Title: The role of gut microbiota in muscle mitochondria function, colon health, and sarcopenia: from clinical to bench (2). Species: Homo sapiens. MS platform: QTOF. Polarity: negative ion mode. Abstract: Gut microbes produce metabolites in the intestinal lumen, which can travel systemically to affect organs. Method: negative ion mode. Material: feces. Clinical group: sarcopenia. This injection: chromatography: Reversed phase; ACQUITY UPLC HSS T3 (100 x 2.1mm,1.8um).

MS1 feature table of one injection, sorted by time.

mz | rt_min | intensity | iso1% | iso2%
981.016 | 5.63 | 3.2e2 | - | -
246.074 | 5.63 | 2.7e2 | - | -
444.182 | 5.64 | 5.1e2 | - | -
420.165 | 5.65 | 7.8e2 | - | -
224.061 | 5.65 | 4.1e2 | - | -
238.077 | 5.65 | 3.9e2 | - | -
439.245 | 5.65 | 3.1e2 | - | -
268.953 | 5.65 | 3.1e2 | - | -
206.975 | 5.65 | 2.5e2 | - | -
217.851 | 5.66 | 5.1e2 | - | -
399.185 | 5.66 | 4.6e2 | - | -
182.930 | 5.66 | 2.7e2 | - | -
127.113 | 5.68 | 9.2e2 | - | -
203.832 | 5.68 | 7.2e2 | - | -
127.871 | 5.68 | 3.7e2 | - | -
222.834 | 5.68 | 4.7e2 | - | -
466.265 | 5.68 | 4.2e2 | - | -
257.175 | 5.69 | 3.8e2 | - | -
391.248 | 5.70 | 7.3e2 | - | -
173.013 | 5.70 | 4.2e2 | - | -
184.878 | 5.70 | 2.7e2 | - | -
411.190 | 5.70 | 2.6e2 | - | -
675.325 | 5.71 | 2.5e2 | - | -
110.984 | 5.71 | 2.5e2 | - | -
115.041 | 5.73 | 4.4e2 | - | -
293.139 | 5.73 | 6.0e2 | - | -
611.343 | 5.73 | 5.8e2 | - | -
220.094 | 5.73 | 4.5e2 | - | -
431.170 | 5.73 | 3.4e2 | - | -
158.095 | 5.73 | 3.3e2 | - | -
364.940 | 5.74 | 1.2e3 | - | -
407.279 | 5.74 | 1.1e3 | - | -
218.079 | 5.74 | 8.2e2 | - | -
366.937 | 5.74 | 8.1e2 | - | -
160.110 | 5.74 | 6.5e2 | - | -
116.050 | 5.74 | 6.0e2 | - | -
620.061 | 5.74 | 3.6e2 | - | -
262.058 | 5.74 | 3.1e2 | - | -
443.256 | 5.75 | 5.1e2 | - | -
555.188 | 5.75 | 3.5e2 | - | -
445.189 | 5.76 | 1.2e3 | - | -
529.282 | 5.76 | 4.6e2 | - | -
141.128 | 5.76 | 3.1e2 | - | -
415.214 | 5.76 | 2.6e2 | - | -
443.173 | 5.78 | 7.0e2 | - | -
283.119 | 5.78 | 5.4e2 | - | -
415.176 | 5.78 | 3.6e2 | - | -
129.092 | 5.78 | 1.3e3 | - | -
402.194 | 5.78 | 3.0e2 | - | -
119.947 | 5.79 | 5.3e2 | - | -
351.993 | 5.79 | 4.1e2 | - | -
254.949 | 5.79 | 3.5e2 | - | -
465.284 | 5.80 | 4.7e2 | - | -
441.241 | 5.80 | 3.7e2 | - | -
351.067 | 5.80 | 3.6e2 | - | -
417.321 | 5.80 | 2.7e2 | - | -
183.139 | 5.81 | 9.6e2 | - | -
249.110 | 5.81 | 4.2e2 | - | -
222.830 | 5.82 | 5.1e2 | - | -
182.930 | 5.82 | 3.5e2 | - | -
238.078 | 5.82 | 3.2e2 | - | -
232.058 | 5.83 | 2.4e2 | - | -
281.248 | 5.83 | 2.8e2 | - | -
261.813 | 5.83 | 2.6e2 | - | -
429.194 | 5.84 | 7.3e2 | - | -
410.192 | 5.84 | 6.9e2 | - | -
241.793 | 5.84 | 2.5e2 | - | -
301.071 | 5.85 | 5.4e2 | - | -
246.075 | 5.85 | 3.7e2 | - | -
493.197 | 5.86 | 1.3e3 | - | -
517.243 | 5.86 | 1.2e3 | 28 | -
520.217 | 5.86 | 1.0e3 | - | -
218.876 | 5.86 | 2.9e2 | - | -
695.436 | 5.87 | 8.5e2 | 48 | -
392.228 | 5.87 | 8.1e2 | - | -
470.274 | 5.87 | 6.6e2 | - | -
263.128 | 5.87 | 5.6e2 | - | -
671.390 | 5.88 | 8.0e2 | - | -
365.209 | 5.88 | 7.2e2 | - | -
527.267 | 5.88 | 7.1e2 | - | -
491.183 | 5.88 | 1.2e3 | - | -
515.227 | 5.89 | 8.5e2 | - | -
401.087 | 5.89 | 4.3e2 | - | -
488.238 | 5.89 | 3.5e2 | - | -
415.176 | 5.89 | 2.8e2 | - | -
411.185 | 5.90 | 5.8e2 | - | -
620.078 | 5.90 | 5.7e2 | - | -
557.205 | 5.90 | 3.7e2 | - | -
622.076 | 5.91 | 5.9e2 | - | -
143.991 | 5.92 | 3.2e2 | - | -
257.175 | 5.93 | 4.7e2 | - | -
311.998 | 5.93 | 4.7e2 | - | -
363.941 | 5.93 | 2.5e2 | - | -
981.015 | 5.94 | 2.8e2 | - | -
457.222 | 5.95 | 6.1e2 | - | -
609.327 | 5.95 | 4.4e2 | - | -
642.106 | 5.95 | 3.4e2 | - | -
631.234 | 5.96 | 1.2e3 | - | -
682.080 | 5.96 | 7.9e2 | - | -
637.191 | 5.96 | 7.5e2 | - | -
